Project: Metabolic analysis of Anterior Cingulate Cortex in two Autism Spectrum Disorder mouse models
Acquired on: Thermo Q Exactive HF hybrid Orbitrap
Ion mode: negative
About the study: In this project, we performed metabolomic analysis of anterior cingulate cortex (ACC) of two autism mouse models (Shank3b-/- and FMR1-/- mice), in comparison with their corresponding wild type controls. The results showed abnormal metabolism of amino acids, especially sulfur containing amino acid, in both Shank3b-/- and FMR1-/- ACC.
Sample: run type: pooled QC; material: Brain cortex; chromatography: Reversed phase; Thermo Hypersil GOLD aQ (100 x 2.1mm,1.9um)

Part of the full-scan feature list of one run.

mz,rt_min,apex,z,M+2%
936.5897,12.38,1.2e5,-,-
990.6867,12.38,2.7e5,-,-
990.8048,12.38,2.4e5,-,-
884.9297,12.38,2.3e5,-,-
884.8788,12.38,2.3e5,-,-
841.6841,12.38,2.1e5,-,-
839.1845,12.38,2.1e5,-,-
886.4568,12.38,2.0e5,-,-
940.4206,12.38,1.8e5,-,-
997.0330,12.38,1.6e5,-,-
941.6387,12.38,1.5e5,-,-
884.5104,12.38,1.5e5,-,-
988.3933,12.38,1.5e5,-,-
988.0415,12.38,1.5e5,-,-
999.9101,12.38,1.1e5,-,-
886.2949,12.38,2.7e5,-,-
993.6846,12.38,2.6e5,-,-
886.4028,12.38,2.6e5,-,-
887.8218,12.38,2.5e5,-,-
803.8371,12.38,2.4e5,-,-
762.3069,12.38,2.3e5,-,-
838.7872,12.38,2.3e5,-,-
932.4833,12.38,2.2e5,-,-
847.0758,12.38,2.2e5,-,-
933.1494,12.38,2.0e5,-,-
881.7233,12.38,1.7e5,-,-
932.2612,12.38,1.7e5,3,-
991.9193,12.38,1.6e5,-,-
731.4188,12.38,1.6e5,-,-
985.7497,12.38,1.5e5,-,-
804.1230,12.38,1.5e5,-,-
841.7333,12.38,1.4e5,-,-
939.9764,12.38,1.2e5,-,-
992.8010,12.38,1.1e5,-,-
937.3113,12.39,2.8e5,-,-
991.2732,12.39,2.7e5,-,-
987.2172,12.39,2.6e5,1,-
840.3823,12.39,2.6e5,-,-
798.7503,12.39,2.5e5,-,-
989.4505,12.39,2.5e5,-,-
801.5073,12.39,2.4e5,-,-
764.9855,12.39,2.3e5,-,-
938.5896,12.39,2.2e5,-,-
985.5129,12.39,2.2e5,-,-
801.9354,12.39,2.2e5,-,-
937.0912,12.39,2.2e5,3,-
1000.1475,12.39,2.1e5,-,-
933.7596,12.39,2.1e5,3,-
985.6881,12.39,1.9e5,-,-
994.2114,12.39,1.9e5,-,-
990.5683,12.39,1.9e5,-,-
891.7650,12.39,1.8e5,-,-
838.8367,12.39,1.8e5,-,-
767.2537,12.39,1.5e5,-,-
986.0979,12.39,1.5e5,-,-
935.4814,12.39,1.4e5,3,-
839.1344,12.39,1.4e5,-,-
881.6692,12.39,1.4e5,-,-
984.2179,12.39,1.3e5,-,-
522.2214,12.39,1.0e5,-,-
941.5867,12.39,9.9e4,-,-
941.4201,12.39,2.8e5,-,-
886.5616,12.39,2.7e5,-,-
764.7115,12.39,2.6e5,-,-
996.9159,12.39,2.6e5,-,-
930.7634,12.39,2.5e5,-,-
941.0292,12.39,2.5e5,3,-
884.6665,12.39,2.5e5,-,-
764.9386,12.39,2.4e5,-,-
843.1786,12.39,2.4e5,-,-
843.8796,12.39,2.4e5,-,-
840.5330,12.39,2.4e5,-,-
996.3254,12.39,2.3e5,-,-
985.8089,12.39,2.2e5,-,-
762.0782,12.39,2.2e5,-,-
934.1481,12.39,2.1e5,-,-
930.9270,12.39,2.1e5,-,-
840.6339,12.39,2.0e5,-,-
938.8117,12.39,1.9e5,-,-
891.4490,12.39,1.7e5,-,-
762.3505,12.39,1.7e5,-,-
840.2835,12.39,1.5e5,-,-
799.2248,12.39,1.5e5,-,-
988.3343,12.39,1.5e5,-,-
847.0265,12.39,1.4e5,-,-
929.0397,12.39,1.4e5,-,-
938.6426,12.39,1.4e5,-,-
838.9326,12.39,1.2e5,-,-
891.7123,12.40,2.7e5,-,-
988.6280,12.40,2.7e5,-,-
883.0912,12.40,2.7e5,-,-
764.8936,12.40,2.6e5,-,-
882.2998,12.40,2.4e5,-,-
886.1917,12.40,2.3e5,-,-
881.7746,12.40,2.3e5,-,-
842.0820,12.40,2.2e5,1,-
932.3174,12.40,2.2e5,2,-
938.8671,12.40,2.1e5,-,-
940.9183,12.40,1.9e5,3,-
880.1972,12.40,1.9e5,-,-
